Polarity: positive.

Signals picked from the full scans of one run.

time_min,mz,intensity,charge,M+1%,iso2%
1.29,310.969,4.9e1,-,-,-
1.29,277.103,4.7e1,-,-,-
1.29,174.076,5.1e1,-,-,-
1.30,118.033,1.4e2,-,-,-
1.30,645.165,1.3e2,-,-,-
1.30,382.035,1.2e2,-,-,-
1.30,683.999,9.2e1,-,-,-
1.30,483.953,7.9e1,-,-,-
1.30,441.009,7.5e1,-,-,-
1.30,332.059,6.8e1,-,-,-
1.30,824.062,6.4e1,-,-,-
1.30,162.075,5.4e1,-,-,-
1.30,132.048,4.5e1,-,-,-
1.30,279.027,4.2e1,-,-,-
1.31,702.018,8.9e1,-,-,-
1.31,146.092,7.8e1,-,-,-
1.31,663.124,6.3e1,-,-,-
1.31,674.006,5.9e1,-,-,-
1.31,177.052,4.8e1,-,-,-
1.32,124.039,1.3e2,-,-,-
1.32,340.998,9.3e1,-,-,-
1.32,342.997,3.9e1,-,-,-
1.35,732.052,6.8e1,-,-,-
1.35,236.957,4.6e1,-,-,-
1.35,137.028,4.1e1,-,-,-
1.35,117.961,5.3e1,-,-,-
1.35,426.989,3.9e1,-,-,-
1.36,186.978,1.2e2,-,-,-
1.36,115.964,8.8e1,-,-,-
1.36,263.012,7.2e1,-,-,-
1.36,261.055,6.2e1,-,-,-
1.37,184.985,1.9e2,-,-,-
1.37,473.011,4.7e1,-,-,-
1.37,451.984,4.5e1,-,-,-
1.37,231.976,4.4e1,-,-,-
1.38,452.992,5.4e1,-,-,-
1.39,261.059,5.5e1,-,-,-
1.39,394.984,5.0e1,-,-,-
1.39,139.991,4.8e1,-,-,-
1.40,454.995,1.7e2,-,-,-
1.40,133.033,1.5e2,-,-,-
1.40,487.022,1.1e2,-,-,-
1.40,456.995,8.4e1,1,29,27
1.40,718.024,5.5e1,-,-,-
1.40,629.998,4.4e1,-,-,-
1.40,104.054,5.5e1,-,-,-
1.41,330.115,4.3e1,-,-,-
1.42,628.000,5.1e1,-,-,-
1.42,117.958,4.4e1,-,-,-
1.44,801.059,9.9e1,-,-,-
1.44,308.514,7.8e1,-,-,-
1.44,1052.221,6.2e1,-,-,-
1.44,309.701,4.3e1,-,-,-
1.44,798.050,4.3e1,-,-,-
1.45,308.604,1.1e2,-,-,-
1.45,311.093,8.7e1,-,-,-
1.45,251.069,8.6e1,-,-,-
1.45,162.022,8.6e1,-,-,-
1.45,233.058,1.5e2,-,-,-
1.45,803.059,5.8e1,-,-,-
1.45,309.355,4.7e1,-,-,-
1.46,291.971,1.4e2,-,-,-
1.46,1238.118,5.4e1,-,-,-
1.47,665.168,1.3e2,-,-,-
1.47,294.961,9.0e1,-,-,-
1.47,433.973,5.3e1,1,36,-
1.48,428.033,5.5e1,-,-,-
1.48,263.010,4.9e1,-,-,-
1.48,180.047,4.8e1,-,-,-
1.48,296.954,4.4e1,-,-,-
1.49,433.979,6.7e1,1,29,-
1.49,123.055,6.3e1,-,-,-
1.49,542.072,5.9e1,-,-,-
1.49,182.964,5.8e1,-,-,-
1.49,147.941,4.6e1,-,-,-
1.50,438.982,1.4e2,-,-,-
1.50,133.058,5.3e1,-,-,-
1.50,483.103,5.3e1,-,-,-
1.50,424.968,4.9e1,-,-,-
1.50,426.979,4.0e1,-,-,-
1.51,437.972,1.7e2,-,-,-
1.51,664.118,1.7e2,-,-,-
1.51,487.014,1.3e2,-,-,-
1.51,139.002,1.3e2,-,-,-
1.51,542.064,5.6e1,-,-,-
1.51,666.179,4.8e1,-,-,-
1.51,813.872,4.0e1,-,-,-
1.51,129.019,2.0e2,-,-,-
1.51,139.004,1.1e2,-,-,-
1.51,444.979,7.8e1,-,-,-
1.51,157.013,7.1e1,-,-,-
1.51,524.057,6.3e1,-,-,-
1.51,230.988,4.6e1,-,-,-
1.51,679.008,4.2e1,-,-,-
1.52,690.000,2.0e2,-,-,-
1.52,361.951,1.1e2,-,-,-
1.52,422.967,5.9e1,-,-,-
1.52,720.031,5.7e1,-,-,-
1.52,457.996,4.0e1,-,-,-
1.52,654.033,4.0e1,-,-,-
1.53,213.964,1.7e2,-,-,-
1.53,445.987,1.3e2,-,-,-
1.53,970.974,1.1e2,-,-,-
1.53,464.970,8.3e1,-,-,-
1.53,1057.909,7.0e1,-,-,-
1.53,603.035,5.1e1,-,-,-
1.53,606.046,5.0e1,-,-,-
1.53,736.040,4.9e1,-,-,-
1.53,1052.915,4.5e1,-,-,-
1.53,261.055,4.1e1,-,-,-
1.53,147.030,4.0e1,-,-,-
1.54,215.962,7.4e1,-,-,-
1.54,691.999,6.6e1,-,-,-
1.54,1060.901,5.5e1,-,-,-
1.55,215.958,7.7e1,-,-,-
1.55,570.106,7.2e1,-,-,-
1.55,959.990,5.6e1,-,-,-
1.55,101.042,5.2e1,-,-,-
1.55,917.030,4.3e1,-,-,-
1.55,611.049,4.3e1,-,-,-
1.55,189.041,4.0e1,-,-,-
1.56,465.972,1.2e2,-,-,-
1.56,463.977,9.6e1,-,-,-
1.56,1056.911,7.7e1,-,-,-
1.56,924.024,7.0e1,-,-,-
1.56,585.115,5.7e1,-,-,-
1.56,735.049,5.3e1,-,-,-
1.56,1059.915,5.1e1,-,-,-
1.56,715.191,4.3e1,-,-,-
1.56,325.076,2.0e2,1,19,15
1.56,875.108,1.8e2,1,42,35
1.56,467.965,1.3e2,-,-,-
1.56,706.013,1.1e2,-,-,-
1.56,461.976,1.0e2,-,-,-
1.56,768.977,9.2e1,-,-,-
1.56,926.029,7.3e1,-,-,-
1.56,923.032,6.8e1,-,-,-
1.56,449.000,6.5e1,-,-,-
1.56,440.044,6.4e1,-,-,-
1.56,1369.072,6.2e1,-,-,-
1.56,498.966,5.8e1,-,-,-
1.56,196.385,5.5e1,-,-,-
1.56,899.062,5.2e1,-,-,-
1.56,658.027,5.0e1,-,-,-
1.56,922.026,4.9e1,-,-,-
1.56,1422.012,4.9e1,1,75,-
1.56,196.457,4.8e1,-,-,-
1.56,517.098,4.3e1,-,-,-
1.56,628.023,4.2e1,-,-,-
1.56,1371.074,4.2e1,1,101,-
1.57,251.966,1.5e2,-,-,-
1.57,691.013,1.4e2,-,-,-
1.57,1425.997,1.2e2,1,49,-
1.57,1424.000,1.2e2,-,-,-
1.57,340.087,1.1e2,-,-,-
1.57,447.000,1.0e2,-,-,-
1.57,768.968,8.4e1,1,43,72
1.57,656.031,8.3e1,-,-,-
1.57,380.077,8.1e1,-,-,-
1.57,453.019,7.0e1,-,-,-
1.57,636.024,6.8e1,-,-,-
1.57,1365.077,6.2e1,1,82,90
1.57,609.057,6.0e1,-,-,-
1.57,114.038,5.6e1,-,-,-
1.57,447.998,4.9e1,-,-,-
1.57,323.927,4.6e1,-,-,-
1.57,1428.993,4.5e1,-,-,-
1.57,504.170,4.5e1,-,-,-
1.57,133.016,4.3e1,-,-,-
1.58,128.052,1.9e2,-,-,-
1.58,129.037,1.4e2,-,-,-
1.58,1058.902,9.2e1,-,-,-
1.58,913.057,5.6e1,-,-,-
1.58,921.029,4.7e1,-,-,-
1.58,129.062,4.2e1,-,-,-
1.59,276.000,9.7e1,-,-,-
1.59,1370.082,9.0e1,-,-,-
1.59,469.969,7.2e1,-,-,-
1.59,710.991,5.3e1,-,-,-
1.59,439.051,4.5e1,-,-,-
1.60,292.993,1.2e2,-,-,-
1.60,460.027,1.0e2,-,-,-
1.60,637.033,9.3e1,1,46,-
1.60,253.959,7.8e1,-,-,-
1.60,1055.910,7.6e1,-,-,-
1.60,708.003,7.1e1,-,-,-
1.60,1054.925,6.8e1,-,-,-
1.60,1424.999,6.5e1,-,-,-
1.60,960.975,4.4e1,-,-,-
1.60,1430.006,4.2e1,-,-,-
1.61,532.977,9.6e1,1,48,-
1.61,478.001,6.1e1,-,-,-
1.61,1059.901,5.3e1,-,-,-
1.61,490.972,4.6e1,-,-,-
1.62,251.964,1.5e2,-,-,-
1.62,145.051,5.5e1,-,-,-
1.62,640.032,4.9e1,-,-,-
1.62,704.007,4.5e1,-,-,-
1.62,492.977,1.2e2,-,-,-
1.62,948.053,1.1e2,-,-,-
1.62,637.026,9.6e1,-,-,-
1.62,736.026,6.1e1,-,-,-
1.62,297.951,4.2e1,-,-,-
1.63,639.034,2.0e2,1,27,62
1.63,972.971,1.1e2,1,36,33
1.63,700.021,1.0e2,-,-,-
1.63,718.033,1.0e2,-,-,-
1.63,253.963,8.2e1,-,-,-
1.63,953.016,7.9e1,-,-,-
1.63,297.082,7.9e1,-,-,-
1.63,394.007,6.9e1,-,-,-
1.63,720.020,6.7e1,-,-,-
1.63,148.061,6.3e1,-,-,-
1.63,361.958,5.3e1,-,-,-
1.63,407.013,4.8e1,-,-,-
1.63,409.011,4.6e1,-,-,-
1.63,331.924,4.4e1,-,-,-
1.64,969.985,1.2e2,-,-,-
1.64,730.047,9.5e1,1,33,-
1.64,950.050,7.9e1,-,-,-
1.64,294.986,7.0e1,-,-,-
1.64,674.033,5.9e1,-,-,-
1.64,966.976,5.3e1,1,48,-
1.64,955.004,5.0e1,-,-,-
1.64,408.014,4.5e1,-,-,-
1.64,454.841,4.3e1,-,-,-
1.65,736.041,5.2e1,-,-,-
1.66,178.035,1.5e2,-,-,-
1.66,133.059,5.6e1,-,-,-
1.67,413.009,9.1e1,-,-,-
1.67,252.969,8.8e1,-,-,-
1.67,294.979,6.9e1,-,-,-
1.67,147.933,4.2e1,-,-,-
1.68,255.988,6.7e1,-,-,-
1.68,378.980,4.5e1,-,-,-
1.68,454.849,4.2e1,-,-,-
1.68,298.086,4.1e1,-,-,-
1.69,289.981,6.5e1,-,-,-
1.69,147.940,5.5e1,-,-,-
1.69,306.967,4.3e1,-,-,-
1.70,228.966,1.6e2,-,-,-
1.70,326.969,1.5e2,-,-,-
1.70,211.965,1.2e2,-,-,-
1.70,169.974,9.9e1,-,-,-
1.70,413.003,9.4e1,-,-,-
1.70,231.973,8.7e1,-,-,-
1.70,185.973,6.8e1,-,-,-
1.70,452.849,4.2e1,-,-,-
1.71,261.057,1.2e2,-,-,-
1.71,224.972,7.3e1,-,-,-
1.71,182.965,6.3e1,-,-,-
1.71,258.984,5.3e1,-,-,-
1.72,141.960,1.8e2,-,-,-
1.72,502.112,1.1e2,-,-,-
1.72,291.970,4.2e1,-,-,-
1.73,216.964,4.0e1,-,-,-
1.73,101.965,1.1e2,-,-,-
1.73,545.628,7.2e1,2,108,-
1.73,360.136,6.7e1,-,-,-
1.73,470.140,4.4e1,-,-,-
1.75,140.996,1.2e2,-,-,-
1.75,139.987,6.7e1,-,-,-
1.75,142.989,5.1e1,-,-,-
1.75,125.968,4.2e1,-,-,-
1.75,160.104,4.2e1,-,-,-
1.76,114.958,5.8e1,-,-,-
1.76,160.108,5.0e1,-,-,-
1.76,128.951,4.5e1,-,-,-
1.77,229.156,4.1e1,-,-,-
1.78,707.171,6.2e1,-,-,-
1.78,281.054,5.6e1,-,-,-
1.78,707.684,5.2e1,-,-,-
1.78,424.103,4.9e1,-,-,-
1.79,415.025,1.2e2,-,-,-
1.79,380.998,6.7e1,-,-,-
1.79,229.152,4.6e1,-,-,-
1.80,294.975,1.6e2,-,-,-
1.80,414.026,5.7e1,-,-,-
1.80,368.977,4.7e1,-,-,-
1.80,185.967,4.5e1,-,-,-
1.81,113.034,4.6e1,-,-,-
1.81,536.885,4.2e1,-,-,-
1.82,213.974,2.0e2,-,-,-
1.82,411.007,1.3e2,-,-,-
1.82,218.968,1.2e2,-,-,-
1.82,216.983,9.8e1,-,-,-
1.82,220.960,8.5e1,-,-,-
1.82,385.126,8.1e1,-,-,-
1.83,290.975,1.5e2,-,-,-
1.83,241.153,1.2e2,-,-,-
1.83,305.993,7.0e1,-,-,-
1.83,312.131,5.8e1,-,-,-
1.83,226.989,5.7e1,-,-,-
1.83,185.962,4.2e1,-,-,-
1.84,257.005,1.0e2,-,-,-
1.84,307.986,6.6e1,-,-,-
1.84,414.857,5.3e1,-,-,-
1.84,344.912,4.3e1,-,-,-
1.84,581.951,4.1e1,-,-,-
1.84,165.054,1.8e2,-,-,-
1.84,285.977,1.5e2,1,22,37
1.84,136.075,8.6e1,-,-,-
1.84,538.127,7.4e1,-,-,-
1.84,418.858,6.7e1,-,-,-
1.84,308.975,6.6e1,-,-,-
1.84,298.564,5.5e1,-,-,-
1.84,308.577,5.3e1,-,-,-
1.84,183.086,5.2e1,-,-,-
1.84,175.983,5.0e1,-,-,-
1.84,466.920,4.2e1,-,-,-
1.84,296.976,4.2e1,-,-,-
1.84,334.011,4.1e1,-,-,-
1.85,189.956,8.7e1,-,-,-
1.85,219.973,7.5e1,-,-,-
1.85,143.996,6.7e1,-,-,-
1.85,335.030,5.2e1,-,-,-
1.85,346.057,4.5e1,-,-,-
1.85,463.905,4.3e1,-,-,-
1.85,293.988,4.2e1,-,-,-
1.86,166.070,7.9e1,-,-,-
1.86,322.988,6.5e1,-,-,-
1.86,417.857,5.3e1,-,-,-
1.86,422.855,4.9e1,-,-,-
1.86,689.108,4.2e1,-,-,-
1.87,328.125,4.7e1,-,-,-
1.89,139.985,4.4e1,-,-,-
1.90,362.087,6.1e1,-,-,-
1.92,778.306,7.9e1,-,-,-
1.93,784.290,7.1e1,-,-,-
1.93,136.062,4.3e1,-,-,-
1.94,550.184,4.7e1,-,-,-
1.94,136.065,4.3e1,-,-,-
1.95,138.091,2.0e2,1,10,-
1.95,297.165,7.7e1,-,-,-
1.95,425.025,1.6e2,1,20,-
1.95,511.984,1.1e2,-,-,-
1.95,265.983,9.2e1,-,-,-
1.95,589.154,5.4e1,-,-,-
1.95,1156.201,4.3e1,-,-,-
1.96,505.991,1.6e2,1,26,-
1.96,428.032,1.6e2,-,-,-
1.96,192.050,1.5e2,-,-,-
1.96,583.167,1.1e2,-,-,-
1.96,430.029,9.2e1,-,-,-
1.96,267.978,5.7e1,-,-,-
1.96,780.313,5.0e1,-,-,-
1.96,500.987,3.9e1,-,-,-
1.97,160.079,2.0e2,-,-,-
1.98,147.050,1.4e2,-,-,-
1.98,164.076,4.3e1,-,-,-
2.00,133.105,1.3e2,1,12,-
2.00,284.094,5.3e1,-,-,-
2.00,116.071,4.1e1,-,-,-
2.00,152.056,5.3e1,-,-,-
2.02,626.020,4.9e1,-,-,-
2.03,147.936,5.1e1,-,-,-
2.04,141.959,1.6e2,1,15,-
2.04,140.034,1.3e2,-,-,-
2.04,140.953,5.5e1,-,-,-
2.05,703.125,4.8e1,-,-,-
2.05,137.964,4.2e1,-,-,-
2.06,138.979,7.6e1,-,-,-
2.06,125.967,5.1e1,-,-,-
2.06,137.966,4.4e1,-,-,-
2.07,114.959,7.4e1,-,-,-
2.07,182.965,6.6e1,-,-,-
2.09,186.970,1.7e2,-,-,-
2.09,142.992,6.4e1,-,-,-
2.11,229.154,8.9e1,1,14,-
2.12,380.842,5.2e1,-,-,-
2.12,149.934,4.6e1,-,-,-
2.13,124.040,5.5e1,-,-,-
2.15,241.934,1.4e2,-,-,-
2.15,186.981,9.2e1,-,-,-
2.15,383.925,6.0e1,-,-,-
2.15,277.956,5.8e1,-,-,-
2.16,124.982,1.7e2,-,-,-
2.16,286.937,1.3e2,-,-,-
2.16,374.904,9.9e1,-,-,-
2.16,163.991,9.2e1,-,-,-
2.16,199.928,7.3e1,-,-,-
2.16,258.936,6.9e1,-,-,-
2.16,297.084,6.6e1,-,-,-
2.16,142.299,6.6e1,-,-,-
2.16,450.048,4.5e1,-,-,-
2.17,197.930,1.3e2,-,-,-
2.17,247.926,1.3e2,-,-,-
2.17,240.926,1.2e2,-,-,-
2.17,377.932,1.1e2,-,-,-
2.17,169.967,9.2e1,-,-,-
2.17,514.046,8.0e1,-,-,-
2.17,239.464,6.2e1,-,-,-
2.17,282.935,5.9e1,-,-,-
2.17,142.770,5.7e1,-,-,-
2.17,146.067,5.4e1,-,-,-
2.17,170.965,4.5e1,-,-,-
2.17,472.925,4.2e1,-,-,-
2.17,290.932,4.0e1,-,-,-
2.17,382.931,1.9e2,-,-,-
2.17,292.940,1.4e2,-,-,-
